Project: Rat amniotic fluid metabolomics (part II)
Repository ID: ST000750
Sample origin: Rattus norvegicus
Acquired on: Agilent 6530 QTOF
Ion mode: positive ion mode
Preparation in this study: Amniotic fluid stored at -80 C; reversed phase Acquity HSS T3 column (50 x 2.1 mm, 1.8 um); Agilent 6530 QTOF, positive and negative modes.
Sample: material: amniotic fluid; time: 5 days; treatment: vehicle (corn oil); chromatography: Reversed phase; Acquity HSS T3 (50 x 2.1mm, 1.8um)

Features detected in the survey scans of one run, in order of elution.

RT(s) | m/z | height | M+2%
1097 | 253.175 | 1.8e3 | -
1097 | 214.918 | 2.7e3 | -
1099 | 684.163 | 2.1e3 | -
1099 | 615.174 | 1.8e3 | -
1099 | 337.209 | 2.4e3 | -
1099 | 348.081 | 1.9e3 | -
1099 | 133.973 | 1.8e3 | -
1100 | 347.221 | 2.3e3 | 28
1101 | 283.187 | 1.7e3 | -
1102 | 140.068 | 2.5e3 | -
1102 | 633.256 | 5.1e3 | -
1103 | 273.112 | 5.3e3 | -
1103 | 614.166 | 4.3e3 | -
1103 | 285.105 | 6.4e3 | -
1103 | 197.086 | 3.5e3 | -
1103 | 284.118 | 3.3e3 | -
1103 | 254.085 | 2.4e3 | -
1103 | 461.195 | 2.3e3 | -
1103 | 295.113 | 2.3e3 | -
1103 | 297.118 | 2.1e3 | -
1103 | 337.110 | 1.8e3 | -
1104 | 285.106 | 6.2e3 | -
1104 | 243.093 | 3.4e3 | -
1104 | 279.144 | 2.8e3 | -
1104 | 269.136 | 1.7e3 | -
1104 | 239.160 | 2.2e3 | -
1107 | 437.196 | 5.8e3 | 7
1107 | 156.992 | 2.3e3 | -
1107 | 251.154 | 2.2e3 | -
1108 | 129.027 | 3.2e3 | -
1108 | 140.994 | 4.3e3 | -
1108 | 140.962 | 2.3e3 | -
1111 | 273.143 | 4.9e3 | -
1111 | 305.174 | 1.7e3 | -
1112 | 149.005 | 1.7e3 | -
1113 | 136.040 | 1.9e3 | -
1113 | 294.205 | 2.6e3 | -
1113 | 272.223 | 2.2e3 | -
1114 | 337.105 | 1.7e3 | -
1115 | 290.210 | 1.9e3 | -
1115 | 173.974 | 2.0e3 | -
1116 | 170.995 | 1.9e3 | -
1117 | 139.970 | 2.4e3 | -
1118 | 519.330 | 2.7e3 | -
1119 | 419.241 | 5.0e3 | -
1119 | 311.216 | 2.1e3 | -
1119 | 221.151 | 1.9e3 | -
1119 | 86.960 | 1.7e3 | -
1121 | 140.962 | 2.6e3 | -
1121 | 139.974 | 2.1e3 | -
1122 | 583.256 | 2.9e3 | -
1122 | 228.196 | 5.7e3 | -
1122 | 304.300 | 3.4e3 | -
1124 | 241.178 | 2.1e3 | -
1125 | 221.168 | 4.1e3 | -
1126 | 315.157 | 2.4e3 | -
1126 | 133.974 | 1.7e3 | -
1126 | 155.029 | 1.7e3 | -
1129 | 351.185 | 3.6e3 | -
1130 | 351.245 | 2.2e3 | -
1130 | 167.130 | 1.7e3 | -
1131 | 373.233 | 5.9e3 | -
1131 | 272.259 | 1.8e3 | -
1131 | 333.242 | 5.7e3 | -
1131 | 145.087 | 4.3e3 | -
1131 | 174.104 | 4.0e3 | -
1131 | 121.098 | 3.1e3 | -
1131 | 95.086 | 2.4e3 | -
1131 | 244.229 | 2.1e3 | -
1132 | 153.591 | 8.0e3 | -
1132 | 153.127 | 7.6e3 | -
1132 | 256.228 | 4.7e3 | -
1132 | 246.175 | 2.8e3 | -
1132 | 167.138 | 1.8e3 | -
1132 | 149.133 | 1.7e3 | -
1132 | 155.030 | 1.7e3 | -
1132 | 278.210 | 7.4e3 | -
1132 | 124.072 | 1.8e3 | -
1133 | 265.163 | 3.7e3 | -
1133 | 151.147 | 1.9e3 | -
1133 | 301.130 | 1.7e3 | -
1133 | 83.086 | 1.7e3 | -
1135 | 253.172 | 1.7e3 | -
1136 | 461.325 | 2.5e3 | -
1136 | 581.300 | 6.9e3 | 11
1136 | 479.337 | 6.8e3 | -
1136 | 252.129 | 2.9e3 | -
1137 | 241.178 | 2.6e3 | -
1138 | 315.157 | 2.4e3 | -
1138 | 265.178 | 4.7e3 | -
1138 | 267.191 | 1.7e3 | -
1139 | 142.031 | 2.9e3 | -
1139 | 140.962 | 2.6e3 | -
1140 | 136.036 | 1.7e3 | -
1141 | 97.971 | 4.6e3 | -
1141 | 347.185 | 2.8e3 | -
1143 | 289.176 | 1.8e3 | -
1143 | 243.135 | 1.8e3 | -
1144 | 365.277 | 2.7e3 | -
1144 | 343.296 | 4.5e3 | -
1144 | 214.918 | 2.9e3 | -
1144 | 503.334 | 1.9e3 | -
1147 | 246.175 | 3.9e3 | -
1147 | 124.072 | 2.5e3 | -
1147 | 116.556 | 2.2e3 | -
1147 | 83.086 | 2.0e3 | -
1147 | 154.126 | 1.9e3 | -
1147 | 97.986 | 6.1e3 | -
1147 | 121.099 | 3.3e3 | -
1147 | 244.228 | 2.7e3 | -
1147 | 95.086 | 2.5e3 | -
1147 | 151.148 | 2.4e3 | -
1147 | 167.136 | 2.1e3 | -
1148 | 174.105 | 4.6e3 | -
1148 | 145.088 | 4.3e3 | -
1148 | 149.133 | 1.8e3 | -
1148 | 109.101 | 1.7e3 | -
1150 | 142.970 | 5.2e3 | -
1151 | 297.172 | 3.0e3 | -
1152 | 97.970 | 4.7e3 | -
1152 | 233.189 | 4.2e3 | -
1152 | 140.962 | 3.0e3 | -
1152 | 297.170 | 2.4e3 | -
1152 | 117.958 | 1.7e3 | -
1153 | 253.172 | 2.2e3 | -
1153 | 113.964 | 4.9e3 | -
1153 | 168.016 | 2.8e3 | -
1154 | 299.162 | 6.2e3 | -
1154 | 337.234 | 2.1e3 | -
1154 | 173.973 | 1.9e3 | -
1154 | 86.960 | 1.8e3 | -
1155 | 140.993 | 4.9e3 | -
1155 | 142.032 | 2.6e3 | -
1156 | 129.026 | 3.4e3 | -
1156 | 139.970 | 2.3e3 | -
1160 | 862.206 | 1.7e3 | -
1162 | 293.208 | 4.1e3 | -
1162 | 136.043 | 1.7e3 | -
1163 | 309.206 | 7.8e3 | -
1163 | 235.168 | 2.6e3 | -
1163 | 139.971 | 2.4e3 | -
1164 | 194.593 | 2.7e3 | -
1165 | 337.232 | 2.2e3 | -
1166 | 140.962 | 3.1e3 | -
1166 | 888.820 | 2.4e3 | -
1166 | 889.010 | 1.9e3 | -
1167 | 889.021 | 2.7e3 | -
1167 | 888.809 | 2.3e3 | -
1167 | 888.611 | 2.0e3 | -
1167 | 140.070 | 2.2e3 | -
1169 | 726.587 | 2.2e3 | -
1170 | 142.973 | 4.9e3 | -
1170 | 726.787 | 3.2e3 | -
1171 | 726.988 | 2.2e3 | -
1172 | 251.200 | 5.5e3 | -
1172 | 289.177 | 4.8e3 | -
1172 | 267.192 | 3.5e3 | -
1173 | 597.327 | 2.5e3 | -
1173 | 173.975 | 2.1e3 | -
1173 | 427.322 | 1.9e3 | -
1174 | 293.206 | 3.8e3 | -
1174 | 139.975 | 2.0e3 | -
1175 | 384.214 | 1.9e3 | -
1175 | 253.170 | 1.7e3 | -
1175 | 139.972 | 2.2e3 | -
1176 | 583.258 | 2.3e3 | -
1177 | 185.588 | 4.2e3 | -
1177 | 194.593 | 2.4e3 | -
1178 | 178.581 | 2.5e3 | -
1178 | 267.194 | 2.1e3 | -
1178 | 173.971 | 2.0e3 | -
1178 | 332.329 | 1.9e3 | -
1178 | 155.028 | 1.7e3 | -
1178 | 393.161 | 2.4e3 | -
1179 | 142.972 | 4.8e3 | -
1179 | 501.319 | 3.7e3 | -
1179 | 479.337 | 3.4e3 | -
1179 | 139.974 | 1.7e3 | -
1180 | 253.172 | 2.1e3 | -
1181 | 173.973 | 1.9e3 | -
1182 | 168.984 | 4.6e3 | -
1182 | 194.118 | 4.0e3 | -
1182 | 129.029 | 3.6e3 | -
1183 | 221.152 | 2.1e3 | -
1183 | 178.587 | 1.7e3 | -
1183 | 178.092 | 7.2e3 | -
1184 | 349.061 | 3.5e3 | -
1184 | 200.025 | 3.3e3 | -
1184 | 258.278 | 3.3e3 | -
1185 | 253.177 | 2.1e3 | -
1187 | 143.031 | 2.8e3 | -
1187 | 253.179 | 2.8e3 | -
1188 | 325.201 | 4.8e3 | -
1188 | 275.146 | 1.7e3 | -
1188 | 319.224 | 2.1e3 | -
1189 | 159.073 | 2.5e3 | -
1189 | 265.179 | 2.1e3 | -
1190 | 57.071 | 2.0e3 | -
1190 | 363.150 | 4.0e3 | -
1190 | 358.170 | 3.8e3 | -
